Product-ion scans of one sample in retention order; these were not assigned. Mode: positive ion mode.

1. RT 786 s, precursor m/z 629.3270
peak 123.0453 / 94
peak 137.0598 / 31
peak 181.0876 / 62
peak 183.0669 / 20
peak 193.0886 / 28
peak 195.1045 / 48
peak 197.0840 / 42
peak 209.0838 / 62
peak 211.1009 / 24
peak 223.0998 / 23
peak 237.1164 / 50
peak 251.1306 / 20
peak 255.1257 / 60
peak 267.1281 / 20
peak 295.1239 / 24
peak 295.1569 / 22
peak 297.1355 / 20
peak 311.1527 / 36
peak 313.1679 / 37
peak 323.1532 / 34
peak 325.1694 / 25
peak 327.1481 / 21
peak 329.1646 / 100
peak 341.1646 / 35
peak 367.1828 / 21
peak 385.1919 / 20
peak 627.3452 / 22
peak 629.3314 / 25

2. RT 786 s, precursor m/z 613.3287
peak 123.0448 / 74
peak 137.0603 / 58
peak 179.0716 / 31
peak 181.0879 / 100
peak 183.0679 / 26
peak 193.0882 / 30
peak 195.1055 / 54
peak 197.0827 / 50
peak 209.0841 / 64
peak 211.0980 / 26
peak 223.0983 / 35
peak 237.1137 / 63
peak 251.1315 / 37
peak 255.1262 / 42
peak 267.1260 / 30
peak 293.1405 / 26
peak 295.1557 / 46
peak 309.1375 / 31
peak 309.1750 / 32
peak 311.1545 / 39
peak 313.1723 / 44
peak 323.1526 / 33
peak 325.1711 / 33
peak 329.1644 / 88
peak 341.1643 / 48
peak 351.1841 / 28
peak 353.1637 / 32
peak 611.3527 / 40

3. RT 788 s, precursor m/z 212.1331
peak 80.0518 / 6
peak 81.0596 / 7
peak 91.0573 / 22
peak 93.0719 / 38
peak 94.0690 / 10
peak 95.0519 / 7
peak 96.0833 / 58
peak 97.0681 / 12
peak 97.0873 / 6
peak 105.0481 / 8
peak 107.0866 / 8
peak 108.0849 / 16
peak 110.0999 / 100
peak 111.0833 / 78
peak 112.0787 / 38
peak 123.0833 / 14
peak 124.1151 / 7
peak 125.1014 / 6
peak 128.1096 / 11
peak 134.0997 / 8
peak 135.0818 / 17
peak 138.0936 / 13
peak 151.0736 / 10
peak 152.1093 / 15
peak 153.0943 / 11
peak 154.0902 / 9
peak 170.1192 / 8
peak 170.1922 / 7

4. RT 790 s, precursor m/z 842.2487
peak 89.0624 / 11
peak 133.0899 / 19
peak 144.0805 / 14
peak 158.9672 / 13
peak 166.0947 / 20
peak 177.1153 / 8
peak 188.1088 / 14
peak 210.1212 / 9
peak 221.1430 / 8
peak 226.9572 / 90
peak 294.9456 / 10
peak 362.9352 / 28
peak 430.9227 / 23
peak 776.7092 / 7
peak 808.9780 / 9
peak 809.2293 / 16
peak 809.4819 / 15
peak 809.7302 / 10
peak 828.2883 / 8
peak 838.9773 / 8
peak 839.2308 / 15
peak 839.4709 / 15
peak 839.7325 / 19
peak 839.9759 / 9
peak 840.0936 / 12
peak 840.2811 / 11
peak 840.4956 / 9
peak 842.2473 / 100

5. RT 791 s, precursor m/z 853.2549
peak 89.0630 / 11
peak 124.0866 / 10
peak 133.0889 / 43
peak 144.0814 / 27
peak 158.9673 / 17
peak 166.0944 / 26
peak 177.1167 / 19
peak 188.1082 / 20
peak 210.1214 / 15
peak 226.9572 / 57
peak 242.9303 / 15
peak 254.1499 / 14
peak 430.9235 / 9
peak 787.4693 / 9
peak 819.9809 / 14
peak 820.2466 / 17
peak 820.4841 / 13
peak 820.7344 / 13
peak 836.8931 / 10
peak 849.9953 / 19
peak 850.2388 / 24
peak 850.4847 / 17
peak 850.7293 / 13
peak 850.8382 / 12
peak 850.9872 / 9
peak 851.2515 / 9
peak 851.5001 / 13
peak 853.2576 / 100

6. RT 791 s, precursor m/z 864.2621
peak 89.0625 / 28
peak 124.0862 / 14
peak 133.0890 / 57
peak 144.0801 / 27
peak 158.9683 / 9
peak 166.0954 / 35
peak 177.1149 / 39
peak 181.0880 / 9
peak 188.1059 / 27
peak 191.7733 / 10
peak 197.0820 / 14
peak 199.0984 / 13
peak 210.1214 / 18
peak 221.1435 / 17
peak 226.9565 / 28
peak 232.1373 / 14
peak 254.1518 / 19
peak 279.8306 / 12
peak 639.3692 / 9
peak 809.4768 / 10
peak 831.2410 / 25
peak 831.4845 / 17
peak 860.9948 / 9
peak 861.2400 / 20
peak 861.4991 / 31
peak 861.7513 / 13
peak 861.9959 / 17
peak 864.2614 / 100

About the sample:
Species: Homo sapiens
Instrument: maXis
Extract: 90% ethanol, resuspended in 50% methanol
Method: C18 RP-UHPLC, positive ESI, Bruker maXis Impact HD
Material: feces (swab extract)
Study: feeding study
Accession: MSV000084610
